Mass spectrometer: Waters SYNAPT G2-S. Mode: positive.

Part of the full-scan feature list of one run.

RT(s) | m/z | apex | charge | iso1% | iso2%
840 | 275.889 | 1.5e3 | - | - | -
840 | 168.919 | 7.3e2 | - | - | -
840 | 193.932 | 6.5e2 | - | - | -
840 | 246.895 | 5.8e2 | - | - | -
840 | 193.946 | 5.6e2 | - | - | -
840 | 210.942 | 4.8e2 | - | - | -
840 | 251.911 | 3.7e2 | - | - | -
840 | 169.915 | 3.5e2 | - | - | -
840 | 409.764 | 3.3e2 | - | - | -
840 | 369.829 | 3.2e2 | - | - | -
840 | 114.959 | 3.0e2 | - | - | -
840 | 189.948 | 2.8e2 | - | - | -
840 | 193.131 | 2.8e2 | - | - | -
840 | 171.943 | 2.7e2 | - | - | -
840 | 155.963 | 2.6e2 | - | - | -
840 | 489.736 | 2.5e2 | - | - | -
840 | 219.414 | 2.4e2 | - | - | -
840 | 263.857 | 2.0e2 | - | - | -
840 | 232.868 | 1.9e2 | - | - | -
840 | 264.344 | 1.6e2 | - | - | -
844 | 411.756 | 1.2e3 | - | - | -
844 | 136.463 | 4.4e2 | - | - | -
844 | 308.857 | 4.1e2 | - | - | -
844 | 177.968 | 4.0e2 | - | - | -
844 | 127.972 | 3.9e2 | - | - | -
844 | 171.420 | 3.8e2 | - | - | -
844 | 379.785 | 3.5e2 | - | - | -
844 | 100.933 | 3.2e2 | - | - | -
844 | 228.893 | 3.1e2 | - | - | -
844 | 390.820 | 2.6e2 | - | - | -
844 | 289.916 | 2.5e2 | - | - | -
844 | 201.927 | 2.3e2 | - | - | -
844 | 197.901 | 2.2e2 | - | - | -
844 | 233.913 | 1.8e2 | - | - | -
849 | 305.865 | 3.2e2 | - | - | -
849 | 181.915 | 2.1e2 | - | - | -
849 | 394.855 | 1.7e2 | - | - | -
852 | 177.902 | 5.9e2 | - | - | -
852 | 269.876 | 3.3e2 | - | - | -
852 | 288.917 | 3.1e2 | - | - | -
852 | 114.067 | 3.0e2 | - | - | -
855 | 289.911 | 4.2e2 | - | - | -
855 | 220.923 | 2.7e2 | - | - | -
855 | 292.860 | 2.6e2 | - | - | -
855 | 194.946 | 2.4e2 | - | - | -
855 | 339.829 | 2.3e2 | - | - | -
855 | 156.994 | 2.0e2 | - | - | -
855 | 284.848 | 1.7e2 | - | - | -
860 | 312.838 | 2.3e2 | - | - | -
860 | 216.932 | 1.9e2 | - | - | -
860 | 424.791 | 1.7e2 | - | - | -
863 | 169.934 | 5.4e2 | - | - | -
863 | 183.921 | 2.9e2 | - | - | -
863 | 309.851 | 2.0e2 | - | - | -
863 | 464.745 | 1.7e2 | - | - | -
872 | 211.931 | 5.4e2 | - | - | -
872 | 220.932 | 3.7e2 | - | - | -
872 | 282.903 | 1.5e2 | - | - | -
876 | 210.925 | 1.9e2 | - | - | -
880 | 411.761 | 5.3e2 | - | - | -
880 | 174.129 | 1.6e2 | - | - | -
888 | 179.992 | 4.2e2 | - | - | -
